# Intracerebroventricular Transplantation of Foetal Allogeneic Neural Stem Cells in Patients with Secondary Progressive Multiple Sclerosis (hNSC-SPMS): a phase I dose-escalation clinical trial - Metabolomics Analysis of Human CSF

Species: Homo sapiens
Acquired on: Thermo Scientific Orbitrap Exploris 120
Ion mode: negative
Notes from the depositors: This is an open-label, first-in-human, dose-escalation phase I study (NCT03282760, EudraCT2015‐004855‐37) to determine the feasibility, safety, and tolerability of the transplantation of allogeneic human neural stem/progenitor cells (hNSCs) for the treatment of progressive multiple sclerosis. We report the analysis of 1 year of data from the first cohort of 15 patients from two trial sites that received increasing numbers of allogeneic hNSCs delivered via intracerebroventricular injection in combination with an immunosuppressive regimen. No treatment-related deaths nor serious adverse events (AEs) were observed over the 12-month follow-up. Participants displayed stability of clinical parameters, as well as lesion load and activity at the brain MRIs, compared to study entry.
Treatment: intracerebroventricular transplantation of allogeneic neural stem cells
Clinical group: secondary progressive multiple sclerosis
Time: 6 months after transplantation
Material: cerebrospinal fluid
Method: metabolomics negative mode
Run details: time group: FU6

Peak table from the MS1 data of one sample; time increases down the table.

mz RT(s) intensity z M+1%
519.9075 45 2.1e5 - -
412.9921 45 2.0e5 - -
639.9152 45 1.7e5 - -
609.9264 45 1.6e5 - -
622.9161 45 1.4e6 - -
91.0221 45 1.3e6 - -
581.9147 45 6.4e5 1 48
695.8941 45 3.9e5 - -
736.8958 45 3.7e5 - -
560.9092 45 3.7e5 - -
603.9278 45 3.7e5 - -
578.4513 45 3.6e5 - -
732.9025 45 2.5e5 - -
593.8951 45 2.2e5 - -
826.8572 45 2.1e5 - -
707.8748 45 1.9e5 - -
504.9712 46 8.3e5 - -
524.9675 46 6.9e5 2 36
646.8774 46 4.8e5 - -
483.9659 46 4.2e5 - -
538.9648 46 4.1e5 - -
686.8698 46 3.3e5 1 62
553.9880 46 2.8e5 - -
497.9633 46 2.6e5 - -
741.9284 46 2.4e5 - -
638.9195 46 2.4e5 - -
127.0377 46 2.2e5 - -
818.9274 46 1.7e5 - -
648.8925 46 1.6e5 - -
182.9887 46 1.2e6 - -
528.9323 46 7.2e5 - -
164.9781 46 6.9e5 - -
360.9895 46 6.7e5 - -
591.9471 46 5.9e5 - -
798.9030 46 4.4e5 - -
675.8980 46 3.9e5 - -
690.9035 46 3.5e5 1 58
524.9955 46 3.3e5 - -
565.9402 46 3.1e5 - -
585.9363 46 3.0e5 - -
558.4551 46 3.0e5 - -
521.9244 46 2.7e5 - -
773.9043 46 2.3e5 - -
791.8945 46 2.1e5 - -
758.4027 46 2.1e5 - -
830.8803 46 2.0e5 - -
733.8989 46 2.0e5 - -
668.8909 46 1.7e5 - -
900.8732 46 1.6e5 - -
435.9520 46 1.4e5 - -
534.9875 46 1.3e5 - -
610.9354 46 9.3e5 1 49
545.9727 46 9.2e5 2 33
630.9319 46 7.8e5 2 38
589.9301 46 6.7e5 - -
142.9962 46 6.1e5 - -
757.9015 46 5.5e5 - -
716.8999 46 5.3e5 - -
606.9420 46 4.2e5 - -
623.9227 46 4.1e5 - -
644.9292 46 3.8e5 - -
659.9249 46 3.5e5 1 60
738.9136 46 3.5e5 - -
834.8443 46 2.8e5 - -
746.4220 46 2.4e5 2 115
802.8960 46 2.4e5 - -
630.9034 46 2.2e5 - -
594.9480 46 2.2e5 - -
537.4497 46 2.1e5 - -
778.9348 46 2.1e5 - -
553.9597 46 2.1e5 - -
822.8639 46 2.0e5 - -
709.8923 46 2.0e5 - -
650.8997 46 1.9e5 - -
647.9297 46 1.8e5 - -
904.8666 46 1.8e5 - -
660.9567 46 1.5e5 - -
529.4343 46 1.3e5 - -
692.9385 47 9.4e5 - -
826.9146 47 7.9e5 - -
517.9570 47 3.4e5 - -
613.8914 47 2.8e5 - -
672.4350 47 2.7e5 - -
750.8934 47 2.2e5 - -
826.8868 47 1.3e5 - -
618.9227 47 3.1e5 - -
720.9214 47 2.7e5 - -
347.0198 47 2.7e5 - -
748.8763 47 2.5e5 - -
810.8832 47 7.7e5 1 33
587.4760 47 3.4e5 2 66
594.9613 47 2.9e5 - -
794.9098 47 2.4e5 - -
916.8477 47 2.4e5 - -
888.9216 47 1.7e5 - -
225.0244 47 1.6e5 - -
828.4254 47 1.6e5 - -
754.9148 47 1.6e5 - -
786.9222 47 1.4e6 1 28
606.9705 47 1.2e6 - -
696.9891 47 1.1e6 1 22
802.9535 47 1.1e6 - -
618.9510 47 1.0e6 2 40
659.9525 47 1.0e6 - -
868.9252 47 1.0e6 1 23
577.9495 47 9.9e5 - -
738.9998 47 8.6e5 - -
671.9332 47 8.0e5 - -
712.9347 47 7.8e5 - -
733.9403 47 7.2e5 2 51
508.9645 47 6.3e5 - -
442.9926 47 6.0e5 - -
908.9176 47 5.9e5 1 46
892.8863 47 5.7e5 - -
827.9228 47 5.1e5 - -
570.9418 47 4.6e5 - -
640.4581 47 4.6e5 2 80
950.9279 47 4.5e5 - -
626.9378 47 4.4e5 - -
667.9394 47 3.5e5 - -
227.1013 47 3.3e5 - -
818.8988 47 3.2e5 - -
573.9558 47 3.1e5 - -
655.9586 47 3.1e5 - -
566.4706 47 3.0e5 - -
758.9081 47 2.9e5 - -
717.9074 47 2.8e5 - -
697.9113 47 2.7e5 - -
577.9205 47 2.6e5 - -
517.4532 47 2.6e5 - -
818.8706 47 2.5e5 - -
820.9167 47 2.4e5 - -
852.8927 47 2.4e5 - -
524.9386 47 2.4e5 - -
664.4194 47 2.3e5 - -
669.4795 47 1.9e5 - -
799.4048 47 1.6e5 2 125
845.9669 47 1.6e5 - -
615.9547 47 1.5e5 - -
762.9609 48 1.4e6 1 16
639.9565 48 1.3e6 1 29
557.9535 48 1.2e6 - -
651.9371 48 9.5e5 1 47
627.9758 48 8.7e5 - -
591.0250 48 8.5e5 1 19
647.9717 48 8.2e5 - -
700.9542 48 7.2e5 2 50
663.9176 48 6.8e5 - -
264.0158 48 6.4e5 1 25
745.9203 48 6.3e5 - -
590.9677 48 6.3e5 - -
599.9602 48 6.2e5 - -
774.9416 48 5.7e5 - -
753.9362 48 5.5e5 2 47
724.9155 48 5.4e5 - -
485.0032 48 5.1e5 - -
673.9499 48 4.8e5 - -
741.9557 48 4.3e5 - -
839.9044 48 3.7e5 - -
700.9261 48 3.6e5 - -
724.9837 48 3.5e5 - -
693.4401 48 3.4e5 2 108
726.9325 48 3.2e5 - -
647.9439 48 3.2e5 - -
794.9379 48 3.2e5 - -
709.9786 48 3.1e5 - -
835.9394 48 3.0e5 - -
652.4386 48 2.9e5 - -
660.4542 48 2.9e5 - -
628.4774 48 2.8e5 - -
806.9184 48 2.8e5 - -
512.9866 48 2.6e5 - -
713.4365 48 2.4e5 - -
782.9572 48 2.3e5 - -
648.4735 48 2.2e5 - -
932.8791 48 2.1e5 - -
860.9947 48 2.1e5 - -
456.0169 48 2.0e5 - -
880.9061 48 2.0e5 - -
643.4137 48 2.0e5 - -
612.4450 48 1.9e5 - -
844.8787 48 1.8e5 - -
871.8820 48 1.8e5 - -
873.8979 48 1.8e5 - -
808.9353 48 1.8e5 - -
638.8901 48 1.7e5 - -
633.0355 48 1.3e6 1 19
586.9743 48 1.1e6 1 20
884.9565 48 5.9e5 - -
721.9585 48 5.5e5 2 50
552.0358 48 5.0e5 1 25
926.9668 48 4.0e5 - -
607.4722 48 3.9e5 - -
815.9432 48 3.6e5 - -
767.9338 48 3.1e5 - -
619.0198 48 3.0e5 - -
679.9199 48 2.9e5 1 55
847.9197 48 2.8e5 - -
854.9091 48 2.6e5 - -
688.9453 48 2.6e5 - -
471.0340 48 2.4e5 - -
592.4488 48 2.2e5 - -
729.9473 48 2.1e5 - -
936.9131 48 1.2e5 - -
844.9640 48 8.1e5 - -
668.9774 48 7.1e5 - -
778.9920 48 4.4e5 - -
620.9679 48 4.0e5 - -
688.9731 48 3.6e5 - -
681.4594 48 3.0e5 - -
803.9590 48 2.9e5 - -
753.9082 48 2.9e5 - -
570.4357 48 2.8e5 - -
966.9598 48 2.6e5 - -
714.9516 48 2.6e5 - -
635.9913 48 2.6e5 - -
708.9410 48 2.5e5 - -
729.9751 48 2.5e5 - -
787.4237 48 2.3e5 - -
900.9021 48 2.2e5 - -
649.0092 48 2.1e5 - -
856.9443 48 2.0e5 - -
113.9935 48 1.3e5 - -
403.0001 48 7.1e5 - -
579.9665 48 4.5e5 - -
599.4566 48 3.8e5 - -
567.0064 48 3.6e5 - -
635.9630 48 3.1e5 - -
715.0385 48 3.0e5 - -
594.9897 48 2.8e5 - -
661.9697 48 2.6e5 - -
440.9979 48 2.2e5 - -
712.9068 48 2.1e5 - -
782.9292 48 1.9e5 - -
576.9518 48 1.9e5 - -
650.8993 48 1.8e5 - -
382.9561 48 1.7e5 - -
740.0031 48 1.7e5 - -
795.4392 48 1.6e5 - -
577.0097 48 1.4e5 - -
470.9875 48 1.3e5 - -
388.9844 48 1.2e5 - -
685.9307 49 4.2e5 - -
614.9584 49 3.6e5 - -
794.9094 49 2.2e5 - -
213.0857 49 1.8e5 - -
761.9237 49 1.7e5 - -
546.9624 49 1.5e5 - -
842.8884 49 1.4e5 - -
196.9833 49 1.3e5 - -
696.9325 49 3.5e5 - -
672.9707 49 2.7e5 - -
884.8995 49 2.4e5 - -
630.9596 49 3.7e5 - -
712.9632 49 2.3e5 - -
687.8787 49 1.7e5 - -
255.1075 49 1.6e5 - -
593.8951 49 1.5e5 - -
156.9909 50 5.6e5 - -
532.9256 50 3.0e5 - -
572.9182 50 2.1e5 - -
752.8416 50 1.9e5 - -
683.8858 50 1.6e5 - -
744.8551 50 1.3e5 - -
494.9484 50 1.2e5 - -
112.9881 50 1.1e5 - -
548.8998 50 1.1e5 - -
114.9803 50 1.0e5 - -
784.8461 50 9.0e4 - -
346.9738 50 8.9e4 - -
534.9413 50 8.6e4 - -
94.9806 50 2.3e5 - -
526.8973 50 1.6e5 - -
574.9084 50 1.6e5 - -
792.8342 50 1.4e5 - -
608.9005 50 1.4e5 - -
678.8823 50 1.3e5 - -
662.8515 50 1.2e5 - -
519.9076 50 1.1e5 - -
87.0452 50 1.0e5 - -
104.9539 50 7.5e4 - -
215.0328 50 9.9e5 - -
302.9477 50 3.3e5 - -
604.8667 50 3.2e5 - -
173.0091 50 2.9e5 - -
490.9150 50 2.6e5 - -
670.8389 50 2.5e5 - -
426.9354 50 1.7e5 - -
142.9985 50 1.3e5 - -
435.9521 50 1.3e5 - -
514.8762 50 1.2e5 - -
596.8791 50 1.2e5 - -
452.9383 50 1.1e5 - -
620.8405 50 1.0e5 - -
210.9829 50 1.0e5 - -
538.8375 50 9.7e4 - -
808.8079 50 7.3e4 - -
566.8898 50 6.8e4 - -
288.9782 50 6.6e4 - -
352.9455 50 1.4e6 - -
392.9380 50 9.9e5 1 7
458.9099 50 7.2e5 - -
226.9964 50 6.0e5 - -
173.1044 50 4.8e5 - -
564.8741 50 4.5e5 - -
498.9024 50 4.2e5 - -
420.9329 50 3.0e5 - -
588.8355 50 3.0e5 - -
522.8635 50 3.0e5 - -
450.9226 50 2.8e5 - -
338.9298 50 2.5e5 - -
694.7997 50 2.0e5 - -
408.9120 50 2.0e5 - -
460.9254 50 1.9e5 - -
228.9935 50 1.7e5 - -
580.8481 50 1.7e5 - -
652.7889 50 1.7e5 - -
432.8732 50 1.7e5 - -
718.7608 50 1.7e5 - -
556.8866 50 1.7e5 - -
256.9268 50 1.6e5 - -
734.7918 50 1.5e5 - -
710.8311 50 1.4e5 - -
145.0983 50 1.2e5 - -
131.0826 50 1.1e5 - -
628.7706 50 1.1e5 - -
750.7660 50 1.1e5 - -
144.9754 50 1.0e5 - -
840.7563 50 9.7e4 - -
882.7673 50 9.7e4 - -
118.9517 50 9.2e4 - -
159.1139 50 7.4e4 - -
300.9531 50 6.9e4 - -
402.8836 50 6.6e4 - -
270.9424 51 1.5e6 - -
310.9350 51 1.1e6 1 4
162.9601 51 1.1e6 - -
376.9067 51 7.1e5 1 6
416.8992 51 5.2e5 - -
272.9581 51 4.6e5 - -
244.9631 51 4.0e5 - -
482.8710 51 3.9e5 - -
400.8678 51 3.3e5 - -
268.9244 51 3.1e5 - -
368.9193 51 2.8e5 - -
612.7965 51 2.6e5 - -
628.8277 51 2.4e5 - -
506.8323 51 2.2e5 - -
392.8807 51 2.1e5 - -
294.9036 51 2.0e5 - -
326.9090 51 2.0e5 - -
474.8838 51 2.0e5 - -
378.9224 51 2.0e5 - -
546.8248 51 1.9e5 - -
440.8605 51 1.7e5 - -
444.8940 51 1.5e5 - -
498.8450 51 1.4e5 - -
776.8021 51 1.3e5 - -
296.9193 51 1.3e5 - -
492.9071 51 1.3e5 - -
604.8093 51 1.1e5 - -
367.8822 51 1.0e5 - -
824.7256 51 1.0e5 - -
644.8020 51 9.7e4 - -
758.7531 51 9.6e4 - -
248.9395 51 9.6e4 - -
516.8684 51 9.3e4 - -
800.7636 51 9.1e4 - -
306.9370 51 8.8e4 - -
474.8579 51 7.8e4 - -
362.8912 51 7.7e4 - -
734.7343 51 7.7e4 - -
840.6990 51 7.4e4 - -
347.8858 51 7.1e4 - -
354.9037 51 6.9e4 - -
346.9293 51 6.7e4 - -
228.9318 51 8.5e5 - -
188.9393 51 4.0e5 - -
334.8962 51 3.9e5 - -
220.9446 51 3.6e5 - -
286.9164 51 2.8e5 - -
206.9499 51 1.4e5 - -
450.8967 51 1.2e5 - -
370.8906 51 8.1e4 - -
176.9837 51 7.9e4 - -
330.8983 51 7.8e4 - -
532.8996 51 7.2e4 - -
230.9475 51 7.1e4 - -
180.9521 51 7.0e4 - -
190.9550 51 3.7e5 - -
304.9399 51 2.5e5 - -
434.8652 51 1.4e5 - -
76.9590 51 9.3e4 - -
368.8935 51 1.7e5 - -
286.8905 51 1.5e5 - -
410.9041 51 1.5e5 - -
178.9340 51 1.1e5 - -
271.9458 51 7.1e4 - -
262.9293 52 3.5e5 - -
328.9012 52 2.1e5 - -
